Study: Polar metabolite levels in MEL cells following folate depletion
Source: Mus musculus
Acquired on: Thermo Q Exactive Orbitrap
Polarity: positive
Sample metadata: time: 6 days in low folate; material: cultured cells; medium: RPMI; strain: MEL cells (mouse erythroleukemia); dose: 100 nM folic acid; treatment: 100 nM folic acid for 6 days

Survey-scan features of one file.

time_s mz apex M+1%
1169 704.806 6.1e4 -
1171 202.921 2.7e5 -
1171 162.929 1.5e5 -
1171 186.944 8.5e4 -
1171 175.119 5.8e4 -
1171 626.838 5.4e4 -
1172 139.123 7.7e5 -
1172 78.956 5.5e5 -
1172 128.949 4.3e5 -
1172 568.784 2.1e5 -
1172 546.803 1.2e5 -
1172 608.801 1.1e5 -
1172 732.801 6.1e4 -
1172 662.814 5.9e4 -
1174 502.812 2.2e5 -
1174 648.820 1.2e5 -
1174 670.803 1.2e5 -
1174 630.783 1.2e5 -
1174 652.766 1.0e5 -
1174 714.766 1.0e5 -
1174 692.783 9.3e4 -
1174 608.775 8.2e4 -
1174 218.949 5.3e4 -
1174 462.820 4.1e5 3
1174 440.838 2.6e5 -
1175 396.848 6.5e5 -
1175 418.856 3.6e5 -
1175 396.874 2.7e5 -
1175 542.857 2.2e5 6
1175 502.838 2.2e5 -
1175 224.912 2.1e5 -
1175 524.820 1.3e5 -
1175 586.820 1.1e5 -
1175 144.921 1.1e5 -
1175 564.839 1.0e5 -
1175 374.892 9.4e4 -
1175 736.748 5.6e4 -
1175 330.876 5.4e4 -
1175 312.892 5.4e5 4
1175 480.856 1.7e5 -
1177 268.902 2.2e5 -
1177 144.922 1.5e5 -
1177 584.758 9.6e4 -
1177 358.853 8.1e4 -
1177 646.758 7.4e4 -
1177 686.776 6.6e4 -
1177 624.775 5.5e4 -
1177 328.881 5.8e4 -
1178 478.794 2.2e5 -
1178 518.786 1.1e5 -
1178 290.910 8.5e4 -
1178 580.812 6.3e4 -
1178 284.867 5.6e4 -
1178 562.775 5.4e4 -
1178 434.830 1.4e5 -
1178 412.848 1.3e5 -
1178 456.812 1.1e5 -
1178 500.869 7.0e4 -
1178 540.794 5.6e4 -
1180 372.829 5.2e5 4
1180 350.848 4.5e5 -
1180 412.822 2.8e5 -
1180 228.909 1.6e5 -
1180 558.830 1.3e5 -
1180 496.830 9.9e4 -
1180 218.896 7.8e4 -
1180 600.732 7.4e4 -
1180 518.812 6.9e4 -
1180 428.796 2.2e5 -
1180 494.768 1.6e5 -
1180 472.786 1.0e5 -
1180 534.761 5.9e4 -
1180 534.786 5.5e4 -
1181 308.856 1.4e5 -
1181 510.742 1.4e5 -
1181 222.917 1.2e5 -
1181 196.938 7.8e4 -
1181 596.786 7.1e4 -
1181 352.845 6.9e4 -
1181 616.705 6.6e4 -
1181 190.107 6.0e4 -
1181 240.886 5.8e4 -
1181 328.866 3.5e5 5
1183 388.803 3.8e5 -
1183 268.863 3.5e5 -
1183 156.945 1.9e5 -
1183 450.804 1.6e5 -
1183 574.804 1.2e5 -
1183 306.883 1.2e5 -
1183 284.876 1.0e5 -
1183 512.804 9.1e4 -
1183 550.760 8.0e4 -
1183 304.862 7.4e4 -
1183 97.991 7.1e4 -
1183 390.801 7.0e4 -
1183 446.768 6.5e4 -
1183 102.013 6.1e4 -
1183 150.112 5.8e4 -
1183 200.164 5.8e4 -
1183 182.925 5.8e4 -
